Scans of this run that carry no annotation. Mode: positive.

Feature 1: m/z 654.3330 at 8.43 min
Vs, 60-100%:
637.297
S, 25-60%:
622.318
M, 5-25%:
92.921 102.122 134.854 271.747 301.232 342.067 482.563 581.255 640.168

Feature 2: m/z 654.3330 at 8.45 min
Vs, 60-100%:
637.392
M, 5-25%:
636.427
W, 0-5%:
569.130 594.315 596.335 598.263 616.197 618.284 622.477

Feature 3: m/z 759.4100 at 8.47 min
Vs, 60-100%:
401.210
S, 25-60%:
701.359
M, 5-25%:
184.074 241.064 245.094 283.264 284.267
W, 0-5%:
133.086 301.157 371.198 645.299

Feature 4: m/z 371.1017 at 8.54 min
Vs, 60-100%:
267.000 285.010 355.071
M, 5-25%:
149.045 281.052 299.061
W, 0-5%:
268.978 339.040

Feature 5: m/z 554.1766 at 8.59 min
Vs, 60-100%:
371.084
S, 25-60%:
537.234
M, 5-25%:
493.790 519.286 535.368 536.383
W, 0-5%:
223.145 294.968 326.386 327.309 378.172 466.222 469.478 484.421 491.080 492.509 494.445 495.295 496.323 509.217 510.483 517.110 521.364 522.419 533.740 545.768

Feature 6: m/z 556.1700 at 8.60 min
Vs, 60-100%:
373.010 539.430
S, 25-60%:
371.183
M, 5-25%:
207.103 372.311 381.260 462.340 467.152 471.270 495.771 497.297 498.481 520.216 521.323 524.786 528.964 537.653 538.608 547.832
W, 0-5%:
199.164 337.110 340.152 343.244 407.150 423.175 439.066 493.307 519.295

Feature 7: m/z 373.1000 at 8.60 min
Vs, 60-100%:
268.997 283.264 287.008 357.069
M, 5-25%:
267.000 267.999 283.049 284.267 285.011 286.011 301.059
W, 0-5%:
149.045 151.042 270.977 281.048 299.059 331.353 341.036

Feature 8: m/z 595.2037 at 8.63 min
Vs, 60-100%:
577.462
S, 25-60%:
576.530
M, 5-25%:
295.295 435.285 481.318 507.262 515.961 534.667 535.390 536.372 537.252 538.977 551.214 559.068 578.393 579.208 586.090
W, 0-5%:
277.020 323.153 351.217 367.273 393.374 463.298 483.341 549.601 560.103 563.525 565.953

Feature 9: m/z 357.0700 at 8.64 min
Vs, 60-100%:
357.068
S, 25-60%:
268.000 268.997 285.010 286.011 287.008
M, 5-25%:
267.000
W, 0-5%:
146.093 269.978 270.974 340.040 341.035

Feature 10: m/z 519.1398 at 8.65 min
Vs, 60-100%:
149.045 281.052 299.063
S, 25-60%:
326.967 415.037
M, 5-25%:
103.021 147.066 221.085 223.061 254.983 305.307 341.021 344.975 431.281 474.991

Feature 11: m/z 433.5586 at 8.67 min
Vs, 60-100%:
133.083
M, 5-25%:
133.108
W, 0-5%:
114.066

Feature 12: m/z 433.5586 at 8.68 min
Vs, 60-100%:
133.083
W, 0-5%:
114.101 377.155 414.758

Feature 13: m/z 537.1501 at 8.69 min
Vs, 60-100%:
519.556 520.213
S, 25-60%:
477.406 479.295 504.323 518.506
M, 5-25%:
281.104 281.989 295.162 379.076 405.187 407.253 419.505 424.899 449.138 452.097 453.116 455.115 476.660 478.509 486.466 491.248 493.311 499.544 501.270 505.518 528.569 529.407

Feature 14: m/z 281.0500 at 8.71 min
Vs, 60-100%:
263.214
S, 25-60%:
245.279 264.324
M, 5-25%:
151.157 207.115 246.272
W, 0-5%:
135.169 142.168 179.189 189.154 193.196 197.246 198.252 203.230 205.184 206.146 221.214 223.177 225.281 235.137

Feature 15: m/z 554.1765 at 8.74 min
Vs, 60-100%:
371.107
S, 25-60%:
537.191
M, 5-25%:
494.472 519.150 535.698 536.491
W, 0-5%:
255.252 440.184 450.075 469.144 533.952

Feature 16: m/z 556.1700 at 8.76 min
Vs, 60-100%:
313.088
S, 25-60%:
501.166
M, 5-25%:
371.141 373.125 538.655 539.563
W, 0-5%:
283.249 313.935 327.054 372.176 382.132 397.203 399.201 445.180 471.493 502.162 520.970 525.952 548.399

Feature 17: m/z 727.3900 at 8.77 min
Vs, 60-100%:
669.490
S, 25-60%:
645.168 667.490
M, 5-25%:
329.209 383.139 421.335 499.432 509.344 510.446 527.339 551.355 567.516 576.691 625.527 629.292 637.644 639.638 640.478 666.439 668.558 671.335 686.377 689.263 691.329 695.565 709.360 710.296 717.151

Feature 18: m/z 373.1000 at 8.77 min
Vs, 60-100%:
287.008 357.069
S, 25-60%:
268.997
M, 5-25%:
267.000 283.048 283.266 285.010 286.011 301.058
W, 0-5%:
172.010 214.783 225.845 226.159 254.034 255.149

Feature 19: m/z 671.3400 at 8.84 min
Vs, 60-100%:
370.187 615.276
S, 25-60%:
369.183 371.189 558.211 559.214 614.273 671.338
M, 5-25%:
181.027 182.029 245.094 283.110 284.114 313.121 314.124 315.126 557.206 613.265
W, 0-5%:
189.031 227.047 246.097 285.117 384.199 502.150 503.153

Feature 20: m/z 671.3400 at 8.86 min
Vs, 60-100%:
614.299 615.258
M, 5-25%:
370.150 558.238 559.205 613.326
W, 0-5%:
369.186 371.162 593.345 653.440 654.485

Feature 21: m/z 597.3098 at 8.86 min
Vs, 60-100%:
326.067 331.131
S, 25-60%:
184.075 327.071 387.197
M, 5-25%:
156.028 166.115 198.918 198.929 211.961 242.159 266.965 353.180 361.140 427.789 511.076 546.897 580.604

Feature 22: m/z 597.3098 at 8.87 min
Vs, 60-100%:
579.444
S, 25-60%:
326.112 387.194 537.329 539.300 561.392 565.330 578.512 580.332
M, 5-25%:
283.259 325.180 351.238 409.225 411.268 415.269 467.219 493.269 509.290 512.219 521.412 535.313 536.629 538.422 540.033 553.230 554.479 559.175 588.158

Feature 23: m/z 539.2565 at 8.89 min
Vs, 60-100%:
483.177
S, 25-60%:
159.054 231.077
M, 5-25%:
175.033 253.120 521.396 522.340
W, 0-5%:
131.100 141.077 287.186 479.228 481.252 520.602 530.233

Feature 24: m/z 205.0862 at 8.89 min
Vs, 60-100%:
205.087
M, 5-25%:
135.117 143.833 145.102 147.003 149.133 159.117 163.095 163.113 177.091 177.126
W, 0-5%:
120.082

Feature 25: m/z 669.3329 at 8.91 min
Vs, 60-100%:
369.183 613.270
S, 25-60%:
313.121 557.207 669.332
M, 5-25%:
181.026 245.094 283.110
W, 0-5%:
189.031 195.042 227.047 339.172 353.188 383.199 501.145

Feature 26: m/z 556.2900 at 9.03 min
Vs, 60-100%:
555.434 556.292

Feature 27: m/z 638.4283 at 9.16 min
Vs, 60-100%:
354.192 582.289
S, 25-60%:
353.189
M, 5-25%:
165.032 241.063 297.125 298.129 525.222 526.226 581.283
W, 0-5%:
166.035 229.100 242.067 393.087 526.161

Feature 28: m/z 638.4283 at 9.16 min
Vs, 60-100%:
582.246
M, 5-25%:
353.168 354.160 581.441
W, 0-5%:
526.203 582.855

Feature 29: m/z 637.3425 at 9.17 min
Vs, 60-100%:
353.189 581.287 637.345
M, 5-25%:
165.032 241.063 297.126 393.088 525.159 525.225
W, 0-5%:
229.100 239.084

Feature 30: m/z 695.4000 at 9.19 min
Vs, 60-100%:
637.343
S, 25-60%:
695.395
M, 5-25%:
353.188 581.280

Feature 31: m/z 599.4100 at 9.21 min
Vs, 60-100%:
219.175 220.178
S, 25-60%:
221.181
W, 0-5%:
133.086 164.115

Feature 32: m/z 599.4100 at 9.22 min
Vs, 60-100%:
219.170 220.164
S, 25-60%:
221.145 582.358
M, 5-25%:
525.348 526.333 580.680 581.563
W, 0-5%:
204.204 539.164

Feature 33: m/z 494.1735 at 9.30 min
Vs, 60-100%:
445.058
S, 25-60%:
476.331 477.209
M, 5-25%:
412.982 462.441 475.372
W, 0-5%:
101.965 123.116 181.191 209.208 267.177 283.231 285.328 311.148 321.131 334.283 351.106 381.160 407.263 433.376 436.077 448.383 449.488 451.216 455.656 458.547 461.678 478.395

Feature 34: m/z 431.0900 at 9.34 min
Vs, 60-100%:
343.016 361.027
S, 25-60%:
149.045 342.019
M, 5-25%:
147.066 150.044 151.042 326.985 341.018 359.029 360.030 431.088
W, 0-5%:
167.056 225.043 227.040 325.986 344.996

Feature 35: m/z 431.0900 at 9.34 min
Vs, 60-100%:
343.011
M, 5-25%:
341.046 342.033 360.980
W, 0-5%:
359.050 360.058

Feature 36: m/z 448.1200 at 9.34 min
Vs, 60-100%:
344.016 362.027
S, 25-60%:
343.016 361.028
M, 5-25%:
147.066 149.045 150.044 151.042 225.044 327.981 342.020 360.031
W, 0-5%:
98.938 159.009 187.885 207.031 221.218 226.045 279.985 341.004 380.762 431.858 432.308

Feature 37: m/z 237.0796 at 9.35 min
Vs, 60-100%:
219.177
S, 25-60%:
104.131
M, 5-25%:
105.117 123.043 127.135 177.094 179.117 191.117 195.099 201.222 209.191 218.184
W, 0-5%:
84.997 95.128 109.145 110.954 125.148 134.978 159.039 163.191 167.158 205.195 216.899

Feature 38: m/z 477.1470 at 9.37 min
Vs, 60-100%:
459.334 460.334
S, 25-60%:
441.427 444.332
M, 5-25%:
221.095 267.211 361.380 389.303 417.344 419.158 431.393 442.283 445.432
W, 0-5%:
250.217 251.097 268.331 297.211 307.112 353.271 365.412 375.371 415.156 416.192 418.246 430.460 446.234 467.504 469.033

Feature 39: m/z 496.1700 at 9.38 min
Vs, 60-100%:
479.442
S, 25-60%:
447.048 478.534
M, 5-25%:
141.164 283.222 296.171 342.200 377.930 410.949 411.741 414.305 436.313 438.127 477.360
W, 0-5%:
125.138 140.147 230.141 241.117 304.260 318.372 320.185 341.142 435.376 437.188 438.895 455.122 460.393 462.095

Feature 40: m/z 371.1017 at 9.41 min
Vs, 60-100%:
267.000 285.010 355.071
M, 5-25%:
149.045 281.052 299.062
W, 0-5%:
231.139 268.980 301.218 339.039

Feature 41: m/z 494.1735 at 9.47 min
Vs, 60-100%:
477.358
M, 5-25%:
283.307 445.076
W, 0-5%:
434.064

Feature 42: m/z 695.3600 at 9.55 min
Vs, 60-100%:
414.237
S, 25-60%:
184.135 637.473 677.315
M, 5-25%:
294.161 295.264 309.232 413.356 449.339 521.485 565.738 577.458 592.600 607.576 619.404 620.770 621.563 624.271 631.577 635.397 636.329 639.458 651.747 657.168 673.261 675.454 678.123 686.707

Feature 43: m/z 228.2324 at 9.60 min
Vs, 60-100%:
193.164 211.213
S, 25-60%:
175.180
M, 5-25%:
210.189
W, 0-5%:
102.141 116.139 129.133 170.129

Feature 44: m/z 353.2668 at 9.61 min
Vs, 60-100%:
353.264
M, 5-25%:
335.282
W, 0-5%:
114.061 115.070 116.041 123.054 137.104 151.184 165.180 168.991 171.128 173.170 181.232 209.122 211.257 219.191 220.192 230.167 265.116 279.243 293.103 295.211 307.264 309.249 311.268 317.245 321.248 325.191

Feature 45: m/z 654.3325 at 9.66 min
Vs, 60-100%:
598.223
S, 25-60%:
542.162
M, 5-25%:
329.098 330.102 369.183 370.186 409.063 410.067 541.159 597.218 637.306
W, 0-5%:
99.026 181.026 353.000 447.170 448.175 486.097

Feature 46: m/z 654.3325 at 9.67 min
Vs, 60-100%:
370.153 598.208 637.260
S, 25-60%:
369.178 597.236
M, 5-25%:
447.169 448.135 542.139
W, 0-5%:
541.107 622.364

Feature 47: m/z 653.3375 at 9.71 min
Vs, 60-100%:
369.204
S, 25-60%:
447.188 597.269
W, 0-5%:
369.859 621.384

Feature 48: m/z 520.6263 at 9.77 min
Vs, 60-100%:
503.358
S, 25-60%:
502.398
M, 5-25%:
291.118 292.162 430.497 435.146 458.510 460.331 461.047 463.254 485.187 488.488 511.976 514.496
W, 0-5%:
111.135 290.134 296.265 301.240 309.259 347.116 387.997 416.385 467.543 479.444 484.277 500.469 504.029 510.969

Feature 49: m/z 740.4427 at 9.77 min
Vs, 60-100%:
369.184
S, 25-60%:
184.074 447.171
M, 5-25%:
181.026 621.312 697.555 698.557
W, 0-5%:
216.125 243.292 358.272 653.343

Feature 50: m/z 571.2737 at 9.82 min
Vs, 60-100%:
315.070 342.063 343.065
M, 5-25%:
297.060 313.058 314.066 325.055 341.069
W, 0-5%:
301.036 340.066 361.076 571.272

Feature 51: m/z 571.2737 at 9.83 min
Vs, 60-100%:
342.094 343.022
S, 25-60%:
315.044
M, 5-25%:
341.185
W, 0-5%:
297.037 325.123 340.094 553.344 554.311

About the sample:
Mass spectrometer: LTQ Velos ETD
Preparation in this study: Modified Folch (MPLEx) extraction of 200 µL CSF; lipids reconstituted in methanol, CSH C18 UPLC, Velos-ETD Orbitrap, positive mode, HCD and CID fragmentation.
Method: lipidomics LC-MS/MS positive mode
Run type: pooled QC
Title: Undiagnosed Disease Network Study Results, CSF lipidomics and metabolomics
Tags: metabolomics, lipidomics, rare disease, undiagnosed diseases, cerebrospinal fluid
